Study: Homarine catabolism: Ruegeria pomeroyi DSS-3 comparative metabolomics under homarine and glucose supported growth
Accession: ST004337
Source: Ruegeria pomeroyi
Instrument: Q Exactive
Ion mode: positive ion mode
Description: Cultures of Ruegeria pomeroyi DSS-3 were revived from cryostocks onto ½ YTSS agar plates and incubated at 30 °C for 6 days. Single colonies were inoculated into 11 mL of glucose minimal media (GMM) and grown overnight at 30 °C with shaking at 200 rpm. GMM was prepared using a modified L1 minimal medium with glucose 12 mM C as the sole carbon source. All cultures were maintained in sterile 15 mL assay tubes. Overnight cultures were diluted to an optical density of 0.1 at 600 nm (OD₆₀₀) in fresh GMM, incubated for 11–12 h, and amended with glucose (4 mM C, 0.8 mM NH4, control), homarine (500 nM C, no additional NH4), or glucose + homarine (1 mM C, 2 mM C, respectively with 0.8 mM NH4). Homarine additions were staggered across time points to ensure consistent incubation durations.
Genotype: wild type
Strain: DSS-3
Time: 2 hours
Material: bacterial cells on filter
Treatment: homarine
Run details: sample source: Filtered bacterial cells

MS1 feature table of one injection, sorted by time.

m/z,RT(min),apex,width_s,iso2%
223.9546,15.53,4.2e4,183,-
242.9993,15.53,3.1e4,54,-
150.1126,15.54,3.0e4,68,-
168.9462,15.54,2.4e4,67,-
108.0577,15.54,1.9e4,7,-
167.1068,15.54,1.6e4,267,-
105.0428,15.56,6.3e4,40,-
164.9301,15.56,4.1e4,166,-
188.1283,15.56,1.6e4,118,-
114.5587,15.58,3.1e4,35,-
302.9657,15.58,2.3e4,69,-
300.9761,15.59,3.4e4,209,-
122.0066,15.62,1.5e5,64,-
183.9748,15.62,1.6e4,35,-
62.9825,15.64,9.7e4,519,-
267.9766,15.64,1.8e4,27,-
203.0068,15.65,8.2e4,242,-
151.1312,15.65,1.6e4,27,-
244.0332,15.67,2.9e4,51,-
150.1026,15.67,1.7e4,12,-
750.2934,15.72,2.1e4,11,-
108.0573,15.75,2.3e4,10,-
280.9840,15.77,2.4e4,29,-
138.0914,15.78,7.1e4,194,-
171.1380,15.78,2.1e4,189,-
133.0616,15.78,1.9e4,32,-
151.0867,15.85,2.2e4,71,-
268.8934,15.85,1.6e4,43,-
316.1884,15.92,2.4e4,113,-
141.0741,15.94,1.6e4,13,-
84.9119,15.97,1.7e4,75,-
144.0656,16.04,1.7e4,30,-
97.0653,16.10,1.7e4,28,-
201.9728,16.15,3.6e4,186,-
252.0456,16.15,1.9e4,131,-
101.0714,16.16,1.1e5,7,-
299.9428,16.16,2.9e4,31,-
278.9951,16.16,2.7e4,112,-
199.1806,16.16,2.2e4,22,-
211.1694,16.18,2.2e4,12,-
106.0530,16.24,1.7e4,29,-
164.0336,16.26,1.7e4,16,-
140.9592,16.30,1.9e4,89,-
259.9633,16.42,1.7e4,106,-
94.0456,16.43,1.8e5,77,-
156.9907,16.43,1.7e4,10,-
250.1780,16.43,1.6e4,106,-
165.0305,16.46,1.7e4,47,-
144.9275,16.49,8.8e4,253,-
108.0577,16.54,1.8e4,13,-
144.1384,16.56,1.8e4,59,-
239.0215,16.56,1.7e4,29,-
222.9207,16.57,2.1e4,174,-
277.0981,16.59,1.6e4,16,-
101.0714,16.61,1.4e5,10,-
161.9989,16.61,4.3e4,125,-
879.2468,16.61,1.6e4,13,-
202.9177,16.64,2.9e4,58,-
858.2721,16.65,2.7e4,14,-
78.9564,16.67,3.5e4,267,-
857.2703,16.73,6.0e4,14,-
75.0560,16.75,1.2e5,21,-
108.0578,16.76,2.0e4,10,-
187.9449,16.81,1.8e4,186,-
218.1500,16.92,3.0e4,23,-
654.2251,16.94,2.7e4,16,-
352.2595,16.94,2.5e4,124,-
119.0837,16.97,1.6e4,29,-
61.0616,16.99,2.1e4,47,-
108.0576,16.99,2.0e4,12,-
61.0679,17.06,1.9e4,129,-
105.1108,17.08,2.0e4,40,-
108.0570,17.08,1.8e4,28,-
76.0764,17.11,4.7e4,38,-
89.0352,17.11,1.6e4,20,-
226.9366,17.19,2.9e4,101,-
198.9497,17.19,2.0e4,228,-
114.0554,17.24,1.7e4,9,-
133.0973,17.27,4.5e4,30,-
218.8957,17.27,1.9e4,120,-
101.9847,17.27,1.6e4,82,-
93.0579,17.29,2.0e4,43,-
215.0884,17.29,1.7e4,18,-
126.0415,17.30,1.8e4,35,-
116.0710,17.32,4.4e4,64,-
87.0923,17.33,4.6e4,6,-
140.0819,17.33,4.4e4,44,-
154.9902,17.33,3.8e4,6,-
111.0921,17.33,3.4e4,6,-
126.1028,17.33,2.2e4,7,-
156.9908,17.33,2.2e4,5,-
136.0871,17.33,1.8e4,37,-
108.0575,17.33,1.8e4,38,-
117.1026,17.33,1.6e4,10,-
165.0305,17.35,1.6e4,81,-
112.0622,17.36,3.0e4,21,-
100.0762,17.38,1.1e5,37,-
75.0560,17.44,1.3e5,86,-
120.9725,17.46,1.2e5,377,-
135.1018,17.47,2.1e4,21,-
